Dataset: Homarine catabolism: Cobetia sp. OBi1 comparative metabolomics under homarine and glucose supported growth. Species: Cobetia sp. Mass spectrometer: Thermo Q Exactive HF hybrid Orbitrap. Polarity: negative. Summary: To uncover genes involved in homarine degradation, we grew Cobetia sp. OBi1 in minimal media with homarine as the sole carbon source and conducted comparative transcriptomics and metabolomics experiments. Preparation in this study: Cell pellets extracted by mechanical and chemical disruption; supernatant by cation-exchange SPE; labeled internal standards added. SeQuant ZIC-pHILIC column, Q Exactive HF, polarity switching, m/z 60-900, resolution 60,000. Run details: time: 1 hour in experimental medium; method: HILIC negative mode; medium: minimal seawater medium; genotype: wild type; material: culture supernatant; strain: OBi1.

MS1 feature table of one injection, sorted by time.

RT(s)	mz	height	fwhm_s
1197	104.024	1.8e5	13
1197	107.037	1.8e5	5
1197	108.039	1.6e5	20
1197	196.063	1.3e5	35
1197	169.051	1.3e5	48
1197	115.029	1.2e5	22
1197	149.035	1.2e5	9
1197	243.100	1.2e5	48
1197	143.036	1.2e5	13
1197	158.035	1.1e5	52
1197	124.039	1.1e5	11
1197	174.078	1.1e5	18
1197	239.105	1.0e5	32
1197	164.065	9.6e4	11
1197	199.074	8.3e4	9
1197	165.041	7.9e4	9
1197	96.019	6.8e4	11
1198	325.185	9.4e4	25
1198	178.934	7.6e4	16
1198	206.163	6.7e4	10
1198	93.045	6.3e4	9
1199	94.004	2.3e5	11
1199	205.073	1.8e5	12
1200	123.019	2.3e5	27
1200	147.056	1.2e5	24
1200	218.068	1.0e5	10
1200	168.077	8.9e4	14
1200	190.062	8.2e4	50
1200	185.046	7.0e4	21
1200	215.094	6.9e4	11
1200	113.023	6.2e4	12
1200	172.071	5.8e4	6
1201	133.040	3.4e5	14
1201	146.072	2.7e5	12
1201	135.056	2.3e5	24
1201	220.084	7.8e4	26
1201	184.968	7.3e4	9
1201	182.057	6.7e4	14
1202	155.046	8.2e4	33
1202	97.003	7.5e4	13
1203	61.001	3.2e5	57
1203	141.001	2.8e5	33
1203	61.036	9.4e4	9
1203	102.019	9.0e4	43
1203	71.013	8.3e4	19
1203	198.023	7.6e4	32
1204	158.934	6.8e4	7
1205	394.852	9.2e4	15
1206	157.011	1.4e5	8
1207	196.935	1.0e5	102
1208	124.051	4.4e5	16
1208	240.089	9.9e4	42
1208	244.084	8.2e4	8
1208	229.073	6.9e4	8
1209	95.060	8.9e4	32
1210	117.045	8.2e4	8
1210	121.059	7.2e4	11
1210	176.058	7.5e4	9
1210	112.003	6.8e4	11
1210	168.077	6.3e4	11
1211	155.036	1.2e5	12
1211	256.891	9.6e4	67
1211	137.054	8.2e4	26
1211	93.019	6.8e4	18
1212	157.011	1.4e5	9
1212	219.089	1.1e5	36
1212	165.041	6.1e4	8
1213	107.037	9.8e4	17
1213	185.010	8.5e4	66
1213	237.125	6.4e4	17
1213	284.269	5.9e4	8
1214	311.170	9.7e4	20
1215	188.094	9.4e4	33
1215	215.094	8.5e4	12
1215	159.011	8.4e4	8
1215	194.952	6.8e4	20
1216	325.185	7.1e4	10
1218	220.084	8.2e4	21
1218	224.038	6.2e4	4
1218	94.040	6.1e4	24
1219	80.011	1.7e5	36
1219	199.170	1.1e5	46
1219	394.851	1.0e5	37
1219	212.132	8.4e4	9
1220	61.115	1.9e5	20
1220	227.156	9.9e4	14
1220	224.930	7.1e4	8
1220	119.035	5.9e4	14
1221	244.906	8.4e4	53
1221	148.961	7.4e4	23
1222	117.019	1.1e5	14
1222	199.074	8.6e4	24
1222	117.045	8.2e4	10
1222	112.985	8.0e4	36
1224	116.928	3.0e5	102
1224	157.011	1.2e5	8
1224	226.074	9.3e4	20
1224	217.073	8.8e4	31
1224	95.060	5.9e4	9
1225	103.039	6.6e4	26
1225	392.864	6.0e4	7
1226	238.095	8.8e4	67
1226	143.036	7.9e4	13
1226	211.074	1.0e5	42
1226	182.057	9.8e4	15
1226	71.013	9.7e4	52
1226	215.094	7.3e4	8
1226	165.041	7.0e4	31
1226	108.044	6.2e4	8
1226	126.019	5.9e4	6
1227	334.897	7.4e4	25
1227	113.023	6.6e4	10
1228	158.072	8.9e4	17
1228	153.066	7.0e4	4
1228	188.094	6.5e4	7
1228	246.100	6.3e4	8
1228	178.934	6.0e4	19
1229	124.051	4.2e5	18
1229	97.003	9.5e4	26
1229	238.889	6.2e4	18
1230	122.071	1.0e5	22
1230	164.065	8.0e4	10
1230	206.163	7.5e4	20
1231	124.027	6.3e4	13
1231	143.071	6.2e4	9
1232	135.030	2.3e5	10
1232	117.019	1.0e5	25
1232	172.051	8.2e4	21
1232	61.017	8.0e4	16
1232	185.046	7.5e4	28
1232	239.105	6.9e4	12
1234	107.037	6.4e4	6
1235	95.060	6.0e4	11
1236	314.887	9.3e4	70
1236	237.124	6.4e4	9
1237	158.016	7.0e4	11
1238	178.934	5.9e4	4
1239	168.077	8.6e4	14
1239	181.073	6.5e4	10
1240	79.029	7.5e4	17
1240	102.019	7.4e4	18
1240	215.094	6.9e4	8
1240	115.003	6.3e4	9
1242	124.051	4.3e5	11
1242	149.054	9.6e4	23
1242	198.023	8.9e4	6
1242	99.055	8.2e4	25
1242	137.054	8.0e4	11
1242	155.046	7.2e4	25
1242	84.044	6.8e4	7
1242	96.019	6.0e4	10
1243	127.050	1.8e5	18
1243	98.035	1.5e5	14
1243	141.066	8.6e4	83
1243	180.041	6.5e4	18
1244	141.000	2.9e5	22
1244	311.170	9.8e4	40
1244	199.170	9.6e4	12
1245	102.055	8.2e4	35
1246	243.100	1.0e5	34
1246	162.030	7.7e4	9
1246	148.961	7.1e4	21
1246	123.030	6.6e4	9
1247	207.088	9.4e4	35
1247	143.036	7.6e4	13
1247	117.020	6.3e4	10
1247	192.077	6.0e4	7
1248	85.028	8.1e4	17
1248	115.050	7.8e4	19
1248	235.122	7.8e4	52
1249	124.051	4.2e5	7
1249	141.030	1.1e5	15
1249	99.008	7.3e4	23
1249	151.070	6.3e4	9
1249	112.985	6.2e4	5
1250	61.036	7.1e4	15
1251	354.879	6.3e4	25
1251	237.125	6.3e4	9
1253	146.024	7.5e4	10
1253	152.035	6.2e4	16
1254	215.068	7.7e4	11
1254	116.959	6.3e4	21
1254	159.011	5.9e4	19
1255	144.975	8.8e4	24
1257	162.030	9.9e4	15
1257	244.084	7.6e4	8
1257	280.906	7.5e4	44
1257	196.935	6.6e4	21
1257	257.116	5.9e4	8
1258	102.019	6.6e4	7
1258	168.077	6.3e4	12
1259	117.091	6.5e4	10
1260	181.073	8.2e4	10
1260	115.003	6.0e4	9
1263	232.084	1.4e5	29
1263	255.100	1.3e5	22
1263	155.036	1.2e5	10
1263	242.105	1.1e5	9
1263	190.062	1.0e5	22
1263	226.074	9.4e4	38
